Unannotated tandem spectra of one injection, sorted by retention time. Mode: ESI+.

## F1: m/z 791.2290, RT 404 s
407.1113/999
408.1196/208
518.1945/30
577.7913/33
643.3785/28
709.0112/34
751.2752/24
791.2379/470

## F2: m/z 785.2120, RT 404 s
266.1175/43
281.8344/42
407.1045/45
407.1265/72
503.1274/54
505.0648/45
538.9904/38
570.3617/85
577.0786/72
614.2984/43
620.3183/66
621.0648/193
668.3398/88
703.1351/245
704.1301/48
704.1589/38
749.3397/37
785.2195/999

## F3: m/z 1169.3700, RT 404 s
347.1705/436
408.1165/323
423.0825/436
755.9370/366
770.2595/548
785.0989/323
785.2194/323
791.2459/999
792.2505/562
801.2054/408
815.1965/323
923.3055/351
975.0446/323
981.2675/351
990.2321/450
1079.3320/675
1152.4601/380
1164.7950/394

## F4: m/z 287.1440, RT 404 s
77.0389/124
93.0784/109
106.0681/106
119.0868/127
123.0538/137
131.0898/134
148.0977/87
159.1166/115
173.1298/99
175.1303/84
199.1200/109
205.0946/999
214.1563/134
230.1669/146
233.1673/103
259.1452/115
260.0861/87
287.1414/149

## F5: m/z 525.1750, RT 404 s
203.0851/60
247.0706/999
248.0749/92
279.1406/23
301.1160/773
302.1024/21
302.1226/64
345.2362/44
401.0999/25
493.1694/27

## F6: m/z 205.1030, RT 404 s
78.0339/999
79.0420/83
79.0544/71
81.0726/84
91.0593/100
105.0727/86
106.0319/771
108.9837/97
134.0599/76
143.0818/78
145.0571/67
164.0722/69
164.0895/176
179.0793/86
190.0614/100
190.0755/71
191.0846/78
203.0781/97

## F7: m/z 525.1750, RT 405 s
203.0784/71
247.0697/898
279.1308/23
301.1174/999
302.1201/47
302.1328/31
319.1266/30
345.2455/35

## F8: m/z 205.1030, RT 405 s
50.0204/139
78.0359/703
81.0723/95
91.0554/241
96.0475/168
105.0407/157
106.0323/999
107.0720/161
123.0577/183
127.0569/128
133.1133/106
141.0647/88
164.0638/165
176.0717/91
177.0920/88
179.0760/121
189.0798/321
191.0878/99

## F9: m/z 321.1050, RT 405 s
97.9669/198
105.0326/338
113.0585/208
121.0642/217
133.0695/169
183.1075/151
183.1251/367
192.1561/222
195.0675/212
205.1060/202
205.1139/189
229.1007/174
231.0943/227
239.0646/285
281.0556/183
281.1436/159
285.1550/897
285.1656/999

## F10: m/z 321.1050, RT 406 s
79.0592/241
91.0549/136
105.0368/142
110.1019/198
112.1142/123
119.0816/123
149.9885/120
151.0755/111
160.1245/120
177.1016/225
186.0923/139
223.0720/164
234.0987/256
239.0657/120
251.1471/130
259.7819/139
263.1699/355
285.1620/999

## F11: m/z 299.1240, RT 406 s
81.0708/266
81.0741/118
101.0355/999
140.0368/129
142.1219/76
143.0894/66
147.1196/76
217.0698/135
217.0791/328
217.1784/137
218.1628/76
219.1158/102
228.1650/123
253.1935/81
259.2036/89
259.9871/71
282.2016/89
284.0888/68

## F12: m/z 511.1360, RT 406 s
149.0236/259
207.0655/222
247.0541/23
247.0670/21
265.1078/999
266.1112/101
287.0905/82

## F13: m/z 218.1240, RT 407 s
80.0562/58
91.0537/999
91.0611/265
94.9018/47
114.0571/49
119.0706/60
120.0843/90
121.0368/70
123.0290/47
128.0661/77
136.0365/53
136.0803/141
137.0780/100
144.0938/45
162.0954/49
189.0389/51
203.0819/85
216.0848/51

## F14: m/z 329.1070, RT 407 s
82.0724/118
83.0932/160
113.1175/118
125.0982/125
145.1095/125
159.0526/173
171.0985/160
185.1169/114
205.0971/153
247.1347/226
269.1229/198
283.7620/104
287.1649/163
288.1785/962
288.1915/287
289.1917/999
291.1127/177
311.2379/114

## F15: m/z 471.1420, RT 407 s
149.0233/999
150.0279/39
161.0623/36
189.0560/38
207.0665/505
208.0739/26
265.1071/391
266.1085/23
331.6826/23

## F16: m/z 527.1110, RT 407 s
89.0625/124
149.0249/360
207.0726/196
249.1891/109
265.0970/410
265.1067/999
265.1217/616
266.0957/112
266.1163/339
291.1709/112
303.0781/115
366.2099/130
380.0936/127
436.7488/118
458.2663/115
486.2356/135
491.2491/144
492.2571/115

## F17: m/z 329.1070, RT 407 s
105.0809/273
122.0349/215
127.0839/223
142.0764/297
190.1686/231
211.0591/314
220.1146/372
230.1078/223
241.1942/388
247.1243/586
288.1776/927
288.1897/999
289.1927/314
311.1540/231
311.2218/347
312.1900/273
312.2110/347
312.2711/363

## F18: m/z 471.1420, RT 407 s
149.0237/999
150.0321/24
161.0616/31
189.0563/43
207.0666/565
208.0703/34
265.1077/427
266.1111/58

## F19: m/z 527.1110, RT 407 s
149.0237/202
150.0325/268
195.1276/171
207.0661/679
236.1335/163
246.1795/230
263.0438/218
265.1078/999
265.1241/141
303.0797/163
328.2620/191
329.6825/128
353.2420/128
376.1927/175
383.1031/152
463.0984/156
465.2685/163
477.2460/171

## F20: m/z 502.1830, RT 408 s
149.0192/21
149.0257/54
171.0136/54
207.0576/32
207.0695/66
229.0477/999
296.1442/35
296.1589/31
336.1778/23

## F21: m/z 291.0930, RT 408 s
77.0400/51
79.0576/39
105.0341/999
121.0622/24
131.0598/33
143.0904/24
147.0811/26
147.0894/36
161.0957/43
165.1305/33
173.0620/188
185.0917/54
185.1007/61
185.1097/29
188.9768/26
191.0237/32
203.1090/85
264.1218/43

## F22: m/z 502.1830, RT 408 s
171.0048/70
207.0650/125
229.0486/999
230.0434/27
230.0549/84
230.0659/25
296.1473/79

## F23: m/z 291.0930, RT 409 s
77.0401/89
105.0345/999
106.0373/52
111.0483/70
129.0291/114
143.0865/43
145.0616/76
147.1248/40
159.1223/57
164.1066/43
173.0621/223
178.0324/45
185.0966/84
186.1104/52
195.0899/54
245.1294/53
249.1502/42
273.1892/46

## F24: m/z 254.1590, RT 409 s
95.0898/85
107.0861/97
109.1003/105
135.0814/74
139.0752/77
158.0952/92
185.1199/98
196.1102/165
198.1254/70
198.1325/85
210.1285/97
211.1386/336
211.1479/80
224.1456/999
225.1514/363
238.1545/76
238.1640/173
239.1664/376

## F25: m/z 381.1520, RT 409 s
79.0541/238
119.0870/393
122.0728/196
133.1026/160
139.0426/197
149.0296/678
149.0603/538
161.1364/171
207.0701/160
249.1176/212
253.0822/171
266.2831/343
285.1014/181
300.1993/197
335.2402/999
343.1639/212
364.1709/202
364.2961/243

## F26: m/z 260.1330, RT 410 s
77.0344/58
77.0449/64
105.0288/205
105.0364/782
106.0344/48
106.0474/122
115.0539/241
117.0686/173
133.0665/774
134.0652/50
134.0765/45
161.0614/999
162.0770/58
175.1344/75
176.1048/74
216.0895/45
217.1770/45
231.1921/54

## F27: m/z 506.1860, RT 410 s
149.0240/437
150.0292/21
207.0684/662
208.0669/24
265.1118/999
266.1085/48
266.1193/54

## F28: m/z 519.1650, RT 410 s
149.0245/123
157.0831/160
197.0410/190
207.0666/208
221.0913/91
255.0827/165
265.1042/999
265.1201/167
305.0884/165
305.1035/519
313.1235/147
323.1556/99
345.1340/132
391.2199/114
403.0998/332
403.1814/421
461.1291/122
461.1577/215

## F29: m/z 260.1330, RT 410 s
105.0329/643
105.0407/160
105.0750/49
115.0539/309
117.0683/105
117.0793/42
133.0605/183
133.0667/552
161.0598/999
161.0722/137
161.1220/47
176.1456/63
178.1551/100
188.1485/108
189.1467/53
202.1675/59
216.1744/43
218.1615/73

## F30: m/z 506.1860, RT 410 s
149.0238/410
207.0678/654
208.0767/64
265.1142/999
266.1100/79
266.1221/66

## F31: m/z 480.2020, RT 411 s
98.0234/174
98.0315/345
116.0396/152
149.0263/364
156.0690/212
180.0967/222
180.1084/399
207.0652/999
207.0782/325
238.1437/221
238.1797/161
256.1558/863
257.1568/245
283.1665/148
320.0956/173
362.2375/155
398.1354/155
398.3184/164

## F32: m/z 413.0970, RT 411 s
149.0241/696
150.0260/25
189.0564/436
190.0598/46
207.0676/169
247.0976/21
281.0452/26
297.0404/999
298.0450/147
355.0827/249
356.0877/30
373.2020/41

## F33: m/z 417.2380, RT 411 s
69.0752/35
119.0932/39
125.0201/45
171.1181/999
172.1240/54
177.0545/41
189.0634/39
189.0974/31
211.0044/50
265.1194/34
271.9506/32
294.2219/63
317.1492/39
319.1518/34
330.1182/42
335.0947/45
374.2009/39
399.1930/35

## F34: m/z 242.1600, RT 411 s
170.0938/40
184.1113/26
185.1205/999
186.1228/52
186.1322/43
198.1295/70
199.1308/26
199.1436/40
200.1465/22
213.1509/58
224.1431/86
225.1492/26
227.1637/27

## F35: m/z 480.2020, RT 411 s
98.0247/226
116.0353/114
149.0259/645
180.1072/208
198.1129/117
207.0640/999
207.0745/376
238.1458/176
256.1522/491
256.1736/149
353.0007/136
363.1068/149
407.1400/117
444.2774/136
462.2126/168
463.1565/133
463.2137/112
463.2285/223

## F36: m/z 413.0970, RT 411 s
121.0305/27
149.0236/621
150.0269/22
189.0548/425
190.0597/33
207.0653/121
281.0466/24
297.0398/999
298.0434/129
355.0814/240
356.0854/39

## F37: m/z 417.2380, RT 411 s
112.1130/74
128.0663/78
143.0862/72
150.0310/140
169.1436/84
171.1165/999
172.1222/212
178.0742/92
183.1196/86
191.0677/106
207.0660/102
238.1144/100
253.2072/106
265.1115/72
307.2226/98
315.1189/86
325.1590/72
336.3025/102

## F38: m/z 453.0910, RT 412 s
149.0240/393
171.0065/137
189.0613/26
207.0658/999
208.0705/64
229.0477/836
230.0529/46
265.1080/551
266.1131/42

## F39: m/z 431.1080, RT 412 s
121.0293/27
149.0236/999
150.0272/52
189.0560/212
207.0658/961
208.0695/77
265.1077/266
297.0400/380
298.0442/38
355.0819/191
356.0879/27

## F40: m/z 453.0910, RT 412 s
149.0236/412
150.0293/23
171.0063/169
207.0661/999
208.0706/80
229.0476/914
230.0485/46
230.0605/28
265.1078/639
266.1108/76

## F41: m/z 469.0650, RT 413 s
113.0623/197
114.0883/223
149.0221/999
163.0673/207
204.9803/229
204.9913/255
207.0679/431
239.1261/244
245.0389/379
245.0458/938
265.1231/303
295.1583/303
302.1054/223
357.3878/303
386.2467/340
393.0561/308
411.0426/319
451.2762/388

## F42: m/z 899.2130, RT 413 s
353.0038/10
411.0490/6
469.0818/150
470.1022/9
881.1899/8
882.2048/7
899.2093/999

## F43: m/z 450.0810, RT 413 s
121.0312/80
122.0317/41
149.0240/840
150.0263/49
189.0587/104
204.9839/167
207.0668/698
208.0657/72
208.0789/73
245.0141/41
265.1078/119
297.0319/62
297.0453/112
352.9974/999
354.0007/94
355.0073/44
355.0849/143
411.0403/375

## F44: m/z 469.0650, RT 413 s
81.0704/199
149.0206/446
149.0290/638
170.1244/212
187.1092/167
204.9859/199
207.0635/999
207.0740/244
245.0500/497
265.1154/153
271.0857/248
295.1527/185
301.1651/239
352.9956/485
395.1888/470
405.1983/316
412.2540/208
452.2123/190

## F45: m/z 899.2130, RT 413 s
353.0106/6
469.0832/147
470.0828/22
881.1951/14
899.2088/999

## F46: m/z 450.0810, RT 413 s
121.0282/67
149.0240/999
150.0300/166
189.0572/121
204.9780/112
204.9885/66
207.0665/608
208.0698/131
209.0696/65
265.1024/62
265.1115/89
297.0389/115
352.9989/936
354.0098/88
355.0831/149
393.0298/82
411.0427/448
412.0514/109

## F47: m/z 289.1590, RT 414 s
121.0651/65
128.0606/103
141.0699/95
143.0869/170
150.0882/140
155.0789/64
169.1015/68
171.0756/260
171.0840/999
172.0420/83
172.0831/153
183.1232/188
189.0028/121
189.0371/226
189.1340/172
202.9143/72
211.1136/145
229.1217/162

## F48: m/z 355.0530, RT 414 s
103.0175/26
115.0580/27
133.0272/40
149.0242/528
150.0284/45
189.0509/29
189.0592/73
281.0437/23
297.0409/999
298.0409/155
298.0561/41

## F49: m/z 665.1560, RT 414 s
149.0238/161
150.0272/70
207.0593/137
207.0665/338
207.0778/235
265.1031/129
265.1167/187
266.1230/107
353.0081/69
355.0807/175
355.0925/119
411.0377/133
413.1221/453
450.0966/148
450.1199/80
469.0825/999
470.0879/230
630.3871/64

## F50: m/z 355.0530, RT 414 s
103.0142/23
149.0240/481
150.0283/67
189.0565/91
297.0408/999
298.0451/117

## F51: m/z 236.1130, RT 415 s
206.1006/28
207.1043/22
208.1142/66
220.1145/127
221.1218/999
222.1259/105

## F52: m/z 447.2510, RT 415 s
149.0244/620
189.0563/77
207.0663/999
208.0703/27
265.1085/228
297.0396/130
355.0839/374
413.1201/115

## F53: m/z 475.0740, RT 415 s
149.0299/63
171.0005/70
171.0084/101
207.0657/99
211.0015/53
229.0428/121
229.0532/241
251.0294/149
262.0999/55
265.1065/272
269.0382/54
282.0656/93
359.0209/55
373.0675/91
417.0558/999
417.0739/141
418.0638/222
419.2101/55

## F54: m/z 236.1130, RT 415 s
91.0597/25
179.0925/22
207.1046/28
207.1144/32
208.1154/67
220.0992/20
220.1129/103
221.1204/999
222.1268/158

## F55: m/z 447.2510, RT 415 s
149.0237/470
189.0580/66
207.0660/999
265.1087/335
297.0380/150
297.0500/48
355.0836/311
413.1264/116
447.2459/93

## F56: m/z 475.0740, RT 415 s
171.0076/79
207.0772/73
208.0645/40
229.0477/428
229.0625/100
230.0508/37
251.0312/166
265.1068/108
265.1183/87
269.0400/107
293.1405/53
359.0132/82
359.0229/42
373.0734/99
393.1935/39
394.1553/56
417.0580/999
418.0618/209

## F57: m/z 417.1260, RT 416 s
99.0536/110
100.1131/100
125.0973/92
149.0211/548
149.0301/243
171.0067/88
171.0988/84
182.1048/76
207.0676/662
208.0753/135
229.0478/999
229.1450/338
229.1575/90
251.1183/88
251.1298/146
271.1620/118
290.1841/89
343.1997/95

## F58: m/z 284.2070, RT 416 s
95.0918/26
161.0670/29
183.1732/58
240.0942/26
240.2320/999
269.2235/26

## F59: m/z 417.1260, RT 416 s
121.0354/80
125.0930/163
149.0242/615
171.0048/98
171.0186/76
171.0985/102
196.1277/111
207.0643/627
208.0673/100
229.0474/999
229.0688/99
229.1428/231
230.0552/81
251.1309/87
252.1409/96
317.2452/122
318.2166/81
359.0113/146

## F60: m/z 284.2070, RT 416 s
240.2340/999

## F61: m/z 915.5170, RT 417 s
413.1158/28
414.1280/21
417.2779/23
427.0073/18
428.0135/57
429.0089/21
485.0630/27
486.0490/44
487.0524/73
654.2797/20
839.1282/34
840.1283/60
840.1473/25
881.3217/26
897.1794/91
898.1813/90
899.1800/83
915.5144/999

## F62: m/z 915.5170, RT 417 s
413.1181/32
427.0146/35
428.0207/22
485.0538/30
486.0636/24
487.0674/42
642.3154/27
702.2659/26
838.1070/22
839.1183/49
875.9123/51
894.0366/26
897.1614/66
897.1810/27
898.1709/25
899.1866/61
910.4848/25
915.5122/999

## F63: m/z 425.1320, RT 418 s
125.0997/133
171.0040/106
189.0182/128
190.0179/108
211.1148/103
219.1022/642
247.0601/999
248.0689/287
256.0448/86
277.1506/116
307.0977/96
342.1879/101
366.9835/305
367.1072/264
367.1226/149
368.1215/408
377.7299/91
385.2012/96

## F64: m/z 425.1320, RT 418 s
112.1101/351
121.0703/208
123.1194/158
155.0558/150
171.0071/251
184.1690/143
191.0436/154
219.0963/978
219.1110/278
222.1116/162
247.0596/999
311.1030/173
337.1983/778
367.1136/811
367.1317/431
368.1271/239
385.2082/166
408.2230/158

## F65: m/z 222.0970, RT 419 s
79.0506/41
95.9759/39
97.9714/30
105.0338/30
118.0741/33
165.0710/160
165.0857/53
166.0755/32
166.0840/33
181.0880/47
189.0699/33
191.0773/67
195.0933/31
206.0958/210
207.1047/999
208.1108/76
220.1119/42
220.1230/74

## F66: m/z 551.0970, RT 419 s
149.0219/53
161.0666/27
171.0116/43
207.0655/289
208.0750/41
229.0475/999
230.0528/65
323.1519/40
324.1638/22
543.2931/22

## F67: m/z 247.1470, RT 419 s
81.0730/196
105.0704/327
117.0735/171
124.0875/999
125.0897/221
131.0347/141
147.0476/151
148.0921/141
149.0305/277
161.0532/392
174.0394/206
177.0616/367
187.0596/151
187.0826/221
217.1726/156
218.1020/307
220.1286/402
232.1069/216

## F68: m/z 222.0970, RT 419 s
96.9749/28
97.9726/50
107.0856/38
122.9519/35
139.0562/54
166.0814/41
178.0803/32
178.0916/57
181.0949/34
191.0709/31
194.0533/45
206.0957/203
206.1031/66
207.1063/999
207.8119/57
208.1098/203
211.9072/26
217.1334/32

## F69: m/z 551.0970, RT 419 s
149.0276/81
171.0026/37
207.0667/358
208.0754/28
229.0472/999
230.0518/64
323.1501/67
435.1292/23
493.1767/28

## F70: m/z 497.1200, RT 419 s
112.1161/40
189.0547/44
193.0429/105
193.0520/211
193.0629/83
207.0674/135
225.0965/55
229.0502/211
251.0945/999
252.0929/76
265.1033/328
265.1155/322
266.1056/40
344.2849/88
353.1489/58
439.0908/86
439.1051/67
440.1034/74

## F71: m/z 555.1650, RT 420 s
193.0510/154
207.0657/281
251.0920/999
252.1028/166
291.0915/117
305.0954/100
331.1231/249
341.2564/119
345.1446/145
349.1341/145
440.1222/177
455.2169/149
469.0875/158
469.1605/134
496.2149/104
497.1401/220
507.8128/104
530.0439/162

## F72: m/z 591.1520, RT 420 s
103.0416/128
179.0336/444
189.0616/102
207.0627/112
207.0746/121
229.0378/72
229.0455/92
229.0592/182
230.0808/116
269.1022/326
282.1838/79
292.2403/95
305.0613/71
363.1044/238
363.1160/148
385.0947/999
435.1235/193
551.1117/151

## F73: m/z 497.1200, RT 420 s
114.0640/51
133.0897/38
149.0214/50
149.0270/62
189.0532/66
193.0471/135
193.0592/68
194.0562/50
207.0686/98
229.0492/52
251.0956/999
252.1005/221
265.1078/628
266.1077/44
266.1189/58
377.2586/56
416.9468/88
439.1036/199

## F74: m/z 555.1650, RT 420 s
149.0217/403
193.0474/524
198.1461/173
233.0437/185
251.0843/275
251.1026/999
274.1072/238
291.1529/411
295.1636/177
331.1136/391
331.2112/315
345.1365/258
349.1313/190
349.1439/181
365.2342/339
439.1096/544
469.0847/185
497.1583/351

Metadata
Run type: blank
Title: CoverCrop RootExudates LCMS/MS DDA
